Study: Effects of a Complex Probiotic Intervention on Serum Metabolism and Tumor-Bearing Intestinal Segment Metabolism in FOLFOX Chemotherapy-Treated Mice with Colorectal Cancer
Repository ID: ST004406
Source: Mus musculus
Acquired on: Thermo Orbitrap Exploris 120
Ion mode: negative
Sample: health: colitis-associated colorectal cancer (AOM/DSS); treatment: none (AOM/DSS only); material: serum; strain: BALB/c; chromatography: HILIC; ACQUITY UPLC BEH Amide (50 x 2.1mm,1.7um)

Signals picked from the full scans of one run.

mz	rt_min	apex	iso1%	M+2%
1160.705	3.32	1.1e6	-	-
1160.370	3.32	1.1e6	-	-
1125.387	3.32	8.5e5	-	-
115.895	3.32	6.4e5	-	-
553.010	3.32	6.2e5	57	-
118.557	3.32	6.1e5	-	-
155.032	3.32	5.6e5	-	-
94.447	3.32	5.6e5	-	-
103.558	3.32	5.5e5	-	-
85.335	3.32	5.3e5	-	-
306.013	3.32	5.2e5	-	-
1188.042	3.32	5.2e5	-	-
117.257	3.32	5.1e5	-	-
635.005	3.32	4.9e5	-	-
108.114	3.32	4.9e5	-	-
137.758	3.32	4.4e5	-	-
76.256	3.32	4.1e5	-	-
80.780	3.32	4.1e5	-	-
483.042	3.32	3.9e5	-	-
124.001	3.32	3.4e5	-	-
1141.025	3.33	8.3e5	-	-
109.445	3.33	7.9e5	-	-
1141.359	3.33	7.6e5	-	-
649.006	3.33	6.4e5	-	-
89.891	3.33	6.2e5	-	-
949.018	3.33	5.9e5	-	-
88.671	3.33	5.8e5	-	-
783.022	3.33	5.7e5	-	-
96.757	3.33	5.4e5	-	-
499.038	3.33	4.6e5	-	-
715.537	3.33	4.5e5	-	-
1097.715	3.33	4.4e5	176	-
797.993	3.33	4.3e5	-	-
401.040	3.33	4.1e5	-	-
874.483	3.34	1.8e6	65	-
575.493	3.34	1.5e6	-	-
141.007	3.34	1.5e6	-	-
72.999	3.34	1.5e6	-	-
82.111	3.34	1.4e6	-	-
91.222	3.34	1.2e6	-	-
1132.472	3.34	8.7e5	75	-
141.034	3.34	6.8e5	-	-
82.003	3.34	5.8e5	-	-
143.023	3.34	4.8e5	-	-
1079.490	3.35	1.9e6	-	-
1131.969	3.35	1.6e6	-	-
968.466	3.35	1.3e6	-	-
127.001	3.35	1.3e6	-	-
1050.469	3.35	1.3e6	-	-
1009.467	3.35	1.2e6	144	-
533.990	3.35	1.1e6	-	-
1173.474	3.35	8.2e5	87	-
171.027	3.35	6.2e5	-	-
77.555	3.35	4.6e5	-	-
1061.948	3.36	1.8e6	-	-
594.987	3.36	1.7e6	45	-
635.988	3.36	1.6e6	-	-
927.465	3.36	1.5e6	93	-
1020.946	3.36	1.4e6	-	-
845.462	3.36	1.2e6	92	-
1102.948	3.36	1.2e6	36	-
886.463	3.36	1.1e6	-	-
1143.950	3.36	1.0e6	-	-
1062.450	3.36	9.4e5	-	-
942.993	3.36	9.0e5	-	-
1021.448	3.36	8.1e5	-	-
1155.932	3.36	8.0e5	-	-
511.025	3.36	6.4e5	-	-
636.491	3.36	5.3e5	-	-
1144.453	3.36	5.2e5	-	-
1196.934	3.36	5.1e5	-	-
1048.959	3.36	4.1e5	-	-
593.027	3.36	3.5e5	-	-
729.972	3.37	1.7e6	-	-
897.942	3.37	1.6e6	59	-
1032.927	3.37	1.6e6	-	-
628.475	3.37	1.5e6	45	-
979.944	3.37	1.4e6	70	-
770.974	3.37	1.2e6	-	-
950.923	3.37	1.2e6	34	-
1073.928	3.37	1.1e6	-	-
1114.930	3.37	1.1e6	-	-
804.461	3.37	1.1e6	73	-
884.952	3.37	1.1e6	-	-
763.459	3.37	1.0e6	69	-
966.956	3.37	9.6e5	-	-
545.971	3.37	9.5e5	-	-
587.474	3.37	9.1e5	-	-
991.926	3.37	7.4e5	-	-
565.967	3.37	7.3e5	-	-
782.954	3.37	7.0e5	-	-
864.958	3.37	7.0e5	-	-
722.458	3.37	6.9e5	49	-
733.937	3.37	6.5e5	-	-
681.457	3.37	6.0e5	93	-
816.442	3.37	5.9e5	-	-
823.955	3.37	5.7e5	-	-
857.443	3.37	4.7e5	-	-
730.475	3.37	4.4e5	-	-
992.430	3.37	3.9e5	-	-
463.011	3.37	2.9e5	-	-
742.455	3.37	2.7e5	-	-
307.996	3.37	2.7e5	-	-
647.969	3.38	1.8e6	-	-
580.057	3.38	1.8e6	-	-
856.941	3.38	1.6e6	-	-
606.968	3.38	1.4e6	-	-
815.940	3.38	1.4e6	-	-
662.059	3.38	1.3e6	-	-
639.954	3.38	1.0e6	44	-
774.938	3.38	9.3e5	76	-
868.921	3.38	9.1e5	-	-
741.952	3.38	8.5e5	-	-
909.922	3.38	8.4e5	-	-
802.950	3.38	8.4e5	-	-
700.951	3.38	7.7e5	-	-
553.985	3.38	6.8e5	-	-
827.920	3.38	6.6e5	-	-
101.024	3.38	5.4e5	-	-
794.936	3.38	4.5e5	-	-
835.937	3.38	4.0e5	-	-
951.426	3.38	4.0e5	100	-
607.470	3.38	3.8e5	-	-
962.905	3.38	3.6e5	-	-
140.999	3.38	3.3e5	-	-
1056.888	3.38	2.9e5	-	-
73.029	3.38	2.8e5	-	-
103.040	3.38	2.7e5	-	-
252.045	3.39	1.1e6	-	-
604.017	3.39	7.3e5	-	-
659.950	3.39	6.0e5	-	-
179.055	3.39	5.1e5	-	-
786.919	3.39	4.8e5	-	-
374.041	3.39	4.6e5	-	-
119.016	3.39	4.2e5	-	-
704.080	3.39	4.2e5	-	-
456.044	3.39	4.0e5	-	-
642.486	3.39	3.9e5	-	-
557.951	3.39	3.7e5	-	-
692.935	3.39	3.5e5	-	-
113.024	3.39	3.2e5	-	-
219.175	3.39	2.1e5	-	-
337.235	3.39	2.0e5	-	-
130.062	3.40	1.8e6	-	-
294.067	3.40	1.5e6	-	-
540.075	3.40	1.5e6	-	-
450.978	3.40	1.4e6	-	-
646.039	3.40	1.3e6	-	-
598.953	3.40	1.1e6	-	-
480.055	3.40	1.0e6	-	-
728.042	3.40	9.9e5	-	-
622.078	3.40	8.9e5	-	-
316.049	3.40	8.4e5	-	-
398.052	3.40	8.3e5	-	-
234.046	3.40	7.7e5	-	-
564.037	3.40	7.1e5	-	-
152.043	3.40	6.6e5	-	-
562.057	3.40	6.3e5	-	-
668.021	3.40	4.5e5	-	-
618.948	3.40	4.4e5	-	-
720.948	3.40	4.1e5	-	-
263.096	3.40	4.1e5	-	-
482.034	3.40	3.7e5	-	-
753.933	3.40	3.0e5	-	-
221.066	3.40	2.5e5	-	-
921.905	3.40	2.4e5	-	-
832.027	3.40	2.0e5	-	-
112.051	3.40	1.9e5	-	-
806.916	3.40	1.4e5	-	-
172.957	3.41	1.2e6	-	-
196.993	3.41	3.0e5	-	-
745.917	3.41	2.3e5	-	-
182.031	3.41	2.0e5	-	-
94.980	3.41	1.5e5	-	-
908.914	3.41	1.5e5	-	-
765.914	3.41	1.5e5	-	-
147.946	3.41	8.3e4	-	-
233.154	3.41	7.4e4	-	-
704.916	3.42	3.7e5	-	-
638.945	3.42	3.0e5	-	-
671.931	3.42	2.3e5	-	-
663.915	3.42	2.0e5	-	-
839.901	3.42	2.0e5	-	-
299.005	3.42	1.8e5	-	-
569.932	3.42	1.6e5	-	-
75.008	3.42	1.4e5	-	-
182.988	3.42	1.3e5	-	-
826.912	3.42	1.2e5	-	-
851.881	3.42	1.0e5	-	-
736.893	3.42	9.0e4	-	-
746.421	3.42	8.7e4	-	-
368.975	3.44	8.6e5	8	-
101.980	3.44	2.1e5	-	-
630.929	3.44	1.9e5	-	-
610.933	3.44	1.8e5	-	-
810.881	3.44	1.7e5	24	-
724.914	3.44	1.7e5	-	-
123.902	3.44	1.6e5	-	-
683.911	3.44	1.5e5	-	-
757.898	3.44	1.5e5	-	-
381.008	3.44	1.4e5	-	-
769.879	3.44	1.2e5	-	-
116.928	3.44	1.2e5	-	-
744.910	3.44	1.1e5	-	-
227.201	3.44	1.1e5	-	-
822.861	3.44	8.9e4	-	-
114.056	3.44	8.4e4	-	-
799.402	3.44	7.6e4	-	-
705.418	3.44	7.0e4	-	-
904.865	3.44	6.8e4	-	-
940.806	3.44	5.3e4	-	-
111.020	3.44	5.2e4	-	-
262.954	3.44	4.5e4	-	-
220.118	3.45	9.9e5	-	-
217.002	3.45	6.5e5	7	-
286.973	3.45	5.6e5	-	-
516.950	3.45	4.3e5	-	-
146.082	3.45	4.0e5	-	-
434.947	3.45	3.7e5	-	-
352.944	3.45	2.8e5	-	-
622.914	3.45	2.7e5	-	-
347.032	3.45	1.8e5	-	-
556.942	3.45	1.8e5	-	-
112.985	3.45	1.6e5	-	-
270.941	3.45	1.6e5	-	-
302.121	3.45	1.6e5	-	-
728.877	3.45	1.5e5	-	-
474.940	3.45	1.5e5	-	-
392.937	3.45	1.4e5	-	-
675.896	3.45	1.3e5	-	-
540.911	3.45	1.3e5	-	-
581.912	3.45	1.1e5	-	-
589.928	3.45	1.1e5	-	-
528.930	3.45	1.0e5	-	-
646.875	3.45	8.8e4	-	-
124.040	3.45	8.2e4	-	-
654.891	3.45	7.1e4	-	-
125.899	3.45	7.0e4	-	-
818.899	3.45	6.9e4	-	-
344.957	3.45	6.8e4	-	-
580.903	3.45	6.1e4	-	-
257.239	3.45	4.6e4	-	-
90.009	3.45	4.3e4	-	-
204.970	3.46	3.6e5	-	-
280.235	3.46	3.3e5	-	-
282.251	3.46	3.0e5	-	-
201.025	3.46	2.6e5	-	-
116.071	3.46	1.8e5	-	-
183.027	3.46	1.5e5	-	-
642.910	3.46	1.1e5	-	-
834.842	3.46	8.8e4	-	-
310.934	3.46	8.4e4	-	-
662.906	3.46	7.7e4	-	-
601.908	3.46	7.2e4	-	-
981.808	3.46	6.3e4	-	-
132.868	3.46	5.9e4	-	-
305.247	3.46	5.5e4	-	-
858.803	3.46	5.2e4	-	-
813.838	3.46	4.4e4	-	-
842.859	3.46	4.3e4	-	-
203.022	3.46	3.9e4	-	-
1046.772	3.46	3.1e4	-	-
284.267	3.47	3.0e5	-	-
156.990	3.47	2.2e5	-	-
716.897	3.47	1.0e5	-	-
548.927	3.47	7.2e4	-	-
687.876	3.47	5.8e4	-	-
801.856	3.47	5.6e4	-	-
593.893	3.47	5.2e4	-	-
793.840	3.47	4.8e4	-	-
376.905	3.47	4.3e4	-	-
223.082	3.47	3.8e4	-	-
133.106	3.47	3.4e4	-	-
194.905	3.48	1.6e5	-	-
216.087	3.48	8.7e4	-	-
928.827	3.48	5.7e4	-	-
235.973	3.48	5.4e4	-	-
740.857	3.48	4.1e4	-	-
146.972	3.48	3.3e4	-	-
384.950	3.48	2.4e4	-	-
933.886	3.48	2.2e4	-	-
337.093	3.49	7.1e4	-	-
613.889	3.49	4.1e4	-	-
272.882	3.49	3.0e4	-	-
706.406	3.49	2.4e4	-	-
286.059	3.50	1.3e6	-	-
368.062	3.50	2.9e5	-	-
239.076	3.50	1.6e5	-	-
236.952	3.50	2.1e4	-	-
173.081	3.52	9.0e4	-	-
321.146	3.52	4.0e4	-	-
521.100	3.52	2.5e4	-	-
626.937	3.52	2.2e4	-	-
99.006	3.53	6.7e5	-	-
121.029	3.53	2.6e5	14	-
341.108	3.53	1.7e5	-	-
173.092	3.53	6.9e4	-	-
671.900	3.53	2.5e4	-	-
679.919	3.53	2.2e4	-	-
659.920	3.53	2.1e4	-	-
249.996	3.54	4.4e5	-	-
393.083	3.54	1.2e5	-	-
411.094	3.54	3.2e4	-	-
511.995	3.56	2.2e4	-	-
700.920	3.56	1.9e4	-	-
392.087	3.57	2.9e4	-	-
606.940	3.57	2.4e4	-	-
650.898	3.57	1.8e4	-	-
243.123	3.58	3.4e4	-	-
429.992	3.58	3.0e4	-	-
413.961	3.58	2.9e4	-	-
195.905	3.58	2.6e4	-	-
565.938	3.58	2.0e4	-	-
650.977	3.58	1.9e4	-	-
224.023	3.60	1.9e5	-	-
548.955	3.60	5.1e4	-	-
630.959	3.60	4.7e4	-	-
971.486	3.60	4.6e4	95	-
147.962	3.60	4.4e4	-	-
466.953	3.60	4.0e4	-	-
672.969	3.60	3.7e4	-	-
200.053	3.60	3.6e4	-	-
696.930	3.60	3.4e4	-	-
162.939	3.60	3.0e4	-	-
970.480	3.60	2.9e4	-	-
495.964	3.61	3.6e4	-	-
173.009	3.61	3.5e4	-	-
577.969	3.61	2.6e4	-	-
654.920	3.61	2.4e4	-	-
535.956	3.61	2.2e4	-	-
472.003	3.61	2.1e4	-	-
108.093	3.62	4.8e4	-	-
614.929	3.62	3.4e4	-	-
159.066	3.62	2.8e4	-	-
712.963	3.62	2.1e4	-	-
634.031	3.62	1.9e4	-	-
657.320	3.64	1.2e5	-	-
458.188	3.64	2.1e4	-	-
337.094	3.65	9.1e4	-	-
150.031	3.65	6.5e4	-	-
345.068	3.65	3.5e4	-	-
495.169	3.65	3.5e4	-	-
266.088	3.65	2.0e4	-	-
919.456	3.65	1.8e4	-	-
165.005	3.66	4.9e4	-	-
146.959	3.66	3.4e4	-	-
765.025	3.66	2.1e4	-	-
767.004	3.66	1.9e4	-	-
683.022	3.68	4.5e4	20	-
743.042	3.68	4.1e4	-	-
313.930	3.68	3.9e4	-	-
115.003	3.69	2.3e5	-	-
555.076	3.69	5.6e4	-	-
601.019	3.69	4.1e4	-	-
497.035	3.69	4.0e4	-	-
371.042	3.69	3.3e4	-	-
519.016	3.69	3.0e4	-	-
593.032	3.69	2.2e4	-	-
437.013	3.69	2.1e4	-	-
616.993	3.69	2.1e4	-	-
413.052	3.70	1.1e5	13	-
473.073	3.70	9.5e4	-	-
495.055	3.70	9.1e4	17	-
249.046	3.70	9.0e4	-	-
391.070	3.70	8.4e4	-	-
661.040	3.70	7.4e4	-	-
579.037	3.70	6.6e4	26	-
559.121	3.70	5.9e4	-	-
477.118	3.70	5.7e4	-	-
577.058	3.70	5.7e4	-	-
581.103	3.70	4.5e4	-	-
747.088	3.70	3.9e4	-	-
663.106	3.70	3.5e4	-	-
641.124	3.70	3.4e4	-	-
677.013	3.70	3.2e4	-	-
637.079	3.70	3.0e4	-	-
665.086	3.70	3.0e4	-	-
511.029	3.70	2.9e4	-	-
595.011	3.70	2.8e4	-	-
453.045	3.70	2.6e4	-	-
429.026	3.70	2.6e4	-	-
267.072	3.70	2.2e4	-	-
476.048	3.70	2.2e4	-	-
723.126	3.70	2.1e4	-	-
687.067	3.70	2.0e4	-	-
228.068	3.70	2.0e4	-	-
563.166	3.70	1.9e4	-	-
498.029	3.70	1.9e4	-	-
331.049	3.72	8.0e4	-	-
309.067	3.72	4.8e4	-	-
499.100	3.72	4.7e4	-	-
395.115	3.72	3.7e4	-	-
417.097	3.72	2.7e4	-	-
118.050	3.74	1.3e6	3	-
127.051	3.74	5.6e5	-	-
298.113	3.74	5.4e5	-	-
284.098	3.74	5.3e5	-	-
227.064	3.74	3.3e5	-	-
182.022	3.74	2.9e5	-	-
128.035	3.74	2.2e5	-	-
